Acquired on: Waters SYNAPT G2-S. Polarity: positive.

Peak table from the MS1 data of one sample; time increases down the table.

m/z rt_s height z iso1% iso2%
184.073 109 3.6e5 1 5 -
791.556 109 9.4e4 - - -
478.327 109 6.9e4 - - -
385.273 109 5.5e4 1 27 10
594.374 109 5.4e4 - - -
599.501 109 3.5e4 1 40 -
625.516 109 2.3e4 - - -
133.086 109 2.2e4 - - -
830.511 109 1.9e4 - - -
847.548 109 1.8e4 - - -
784.485 109 1.8e4 1 33 -
337.273 109 1.6e4 - - -
313.273 109 1.4e4 - - -
339.288 109 1.4e4 - - -
519.324 109 1.2e4 - - -
478.293 109 8.8e3 - - -
824.515 109 3.1e3 - - -
321.130 113 4.9e4 - - -
277.104 113 2.1e4 - - -
305.156 113 1.2e4 - - -
261.130 118 1.0e4 - - -
217.104 118 8.5e3 - - -
721.503 118 6.0e3 1 55 11
439.340 118 3.0e3 - - -
552.236 118 2.7e3 - - -
401.286 118 1.4e3 - - -
514.281 122 7.8e3 - - -
482.276 122 5.0e3 - - -
497.302 122 3.5e3 - - -
473.262 122 2.6e3 - - -
590.191 122 2.1e3 - - -
574.219 122 2.0e3 - - -
309.216 122 1.6e3 - - -
124.025 122 1.5e3 - - -
153.066 125 4.0e3 - - -
335.279 125 1.5e3 - - -
335.236 125 1.4e3 - - -
136.040 130 1.1e4 1 8 -
279.093 130 2.3e3 - - -
103.956 130 1.4e3 - - -
846.547 134 2.8e3 - - -
154.050 134 2.1e3 - - -
503.304 139 2.3e3 - - -
792.542 139 1.4e3 - - -
664.450 139 1.4e3 - - -
846.532 142 5.2e3 1 41 21
829.557 142 2.2e3 - - -
766.532 142 2.1e3 - - -
849.442 142 2.0e3 - - -
800.245 147 5.9e3 - - -
824.548 151 2.0e3 - - -
258.279 151 1.5e3 - - -
830.517 151 1.5e3 - - -
448.341 154 2.5e3 - - -
482.286 159 3.7e3 - - -
828.511 159 2.6e3 - - -
209.132 159 2.5e3 - - -
319.114 159 2.4e3 - - -
751.230 159 2.1e3 1 42 -
424.340 159 2.0e3 - - -
606.373 159 2.0e3 - - -
622.405 159 1.9e3 - - -
676.414 159 1.8e3 - - -
595.377 159 1.5e3 - - -
580.358 163 6.3e3 1 27 -
230.248 163 2.2e3 - - -
636.385 163 2.1e3 - - -
361.365 163 1.8e3 - - -
538.256 163 1.7e3 - - -
550.626 163 1.6e3 - - -
464.279 168 1.6e4 1 30 9
169.134 168 4.6e3 - - -
150.055 171 3.9e3 - - -
167.083 171 2.2e3 - - -
159.008 171 1.5e3 - - -
779.147 176 3.7e3 1 63 76
560.256 176 1.7e3 - - -
143.030 176 1.7e3 - - -
458.470 176 1.6e3 - - -
590.324 176 1.6e3 - - -
606.293 180 4.7e3 1 35 -
582.293 180 3.9e3 1 43 -
568.338 183 2.9e4 1 33 15
705.129 183 3.4e3 1 61 -
137.046 183 2.6e3 - - -
544.337 188 2.5e4 1 30 28
333.334 188 8.5e3 - - -
536.241 188 1.8e3 - - -
506.358 192 1.6e3 - - -
528.308 192 1.4e3 - - -
524.369 197 6.9e4 1 27 6
520.338 197 6.0e4 1 27 -
522.353 197 3.8e4 1 27 -
526.290 197 8.6e3 1 30 -
558.293 197 7.6e3 1 30 -
562.324 197 7.2e3 1 34 14
502.291 197 7.0e3 1 34 -
542.321 197 5.7e3 1 32 -
560.308 197 5.5e3 1 23 -
361.273 197 4.8e3 - - -
385.273 197 4.4e3 1 31 -
510.353 197 3.1e3 1 42 -
209.153 197 2.5e3 - - -
707.127 197 1.9e3 - - -
561.310 197 1.5e3 - - -
184.073 200 1.8e4 1 6 -
226.180 200 3.8e3 - - -
213.163 200 1.4e3 - - -
165.071 200 1.4e3 - - -
496.338 205 3.3e5 1 25 4
534.293 205 3.1e4 1 29 11
518.319 205 1.6e4 1 22 -
104.108 205 3.4e3 - - -
836.230 205 1.7e3 - - -
223.148 205 1.6e3 - - -
494.322 209 8.2e3 1 30 -
478.327 209 6.5e3 1 32 -
497.302 209 3.1e3 - - -
515.285 209 2.4e3 - - -
130.123 209 1.6e3 - - -
149.024 209 1.4e3 - - -
159.117 209 1.4e3 - - -
360.361 217 5.6e3 - - -
482.322 217 5.2e3 1 26 -
194.154 217 4.0e3 - - -
836.238 217 1.8e3 - - -
482.357 217 1.7e3 - - -
332.330 221 3.2e4 - - -
464.264 221 7.1e3 - - -
627.531 221 4.6e3 1 47 19
480.307 221 2.9e3 1 28 -
257.113 221 2.2e3 - - -
313.273 226 2.1e3 1 20 -
625.516 226 1.8e3 1 48 -
268.103 229 4.7e4 1 12 -
136.062 229 3.8e4 1 8 -
454.291 229 6.5e3 1 28 -
436.280 229 2.1e3 1 30 -
114.067 234 1.0e4 1 7 -
142.086 234 3.7e3 - - -
599.500 234 2.9e3 - - -
302.195 237 6.7e3 1 16 -
801.243 237 4.9e3 - - -
820.301 237 2.6e3 - - -
283.032 237 2.3e3 - - -
305.014 237 1.9e3 - - -
320.988 237 1.7e3 - - -
356.965 237 1.4e3 - - -
595.210 237 1.4e3 - - -
267.058 241 4.1e3 - - -
113.035 241 3.6e3 - - -
343.044 241 1.6e3 - - -
327.068 241 1.5e3 - - -
284.331 246 2.4e3 - - -
254.118 246 1.9e3 - - -
575.500 246 1.4e3 1 28 -
576.234 249 1.6e4 1 28 17
514.533 249 1.8e3 - - -
341.017 249 1.8e3 - - -
166.073 249 1.5e3 - - -
465.262 249 1.4e3 - - -
554.252 254 4.0e4 1 28 17
592.208 254 2.0e4 1 29 24
227.143 254 4.3e3 1 18 -
560.260 254 3.5e3 1 31 -
429.239 254 2.1e3 - - -
211.148 254 2.0e3 - - -
520.271 254 2.0e3 - - -
141.070 254 1.9e3 - - -
725.226 254 1.6e3 1 71 -
225.163 254 1.6e3 - - -
185.133 254 1.5e3 - - -
462.266 258 2.0e5 1 27 8
480.276 258 1.0e5 1 28 9
516.297 258 6.4e4 1 27 10
498.287 258 5.9e4 1 27 9
533.323 258 4.6e4 1 29 10
337.252 258 2.8e4 1 23 4
538.278 258 1.4e4 1 35 14
319.241 258 1.3e4 1 28 5
209.132 258 9.4e3 1 20 -
465.267 258 3.2e3 - - -
199.148 258 2.5e3 - - -
536.244 258 2.5e3 1 27 -
126.022 258 2.2e3 - - -
293.226 258 2.1e3 - - -
183.117 258 1.9e3 - - -
227.180 258 1.9e3 - - -
165.070 258 1.7e3 - - -
179.085 258 1.6e3 - - -
155.086 258 1.6e3 - - -
484.247 258 1.6e3 - - -
413.265 258 1.5e3 - - -
152.062 258 1.5e3 - - -
169.101 258 1.4e3 - - -
128.063 263 1.9e3 - - -
501.287 263 1.6e3 - - -
652.334 266 1.5e4 1 44 14
137.046 270 8.0e5 1 5 -
119.036 270 2.0e4 1 6 -
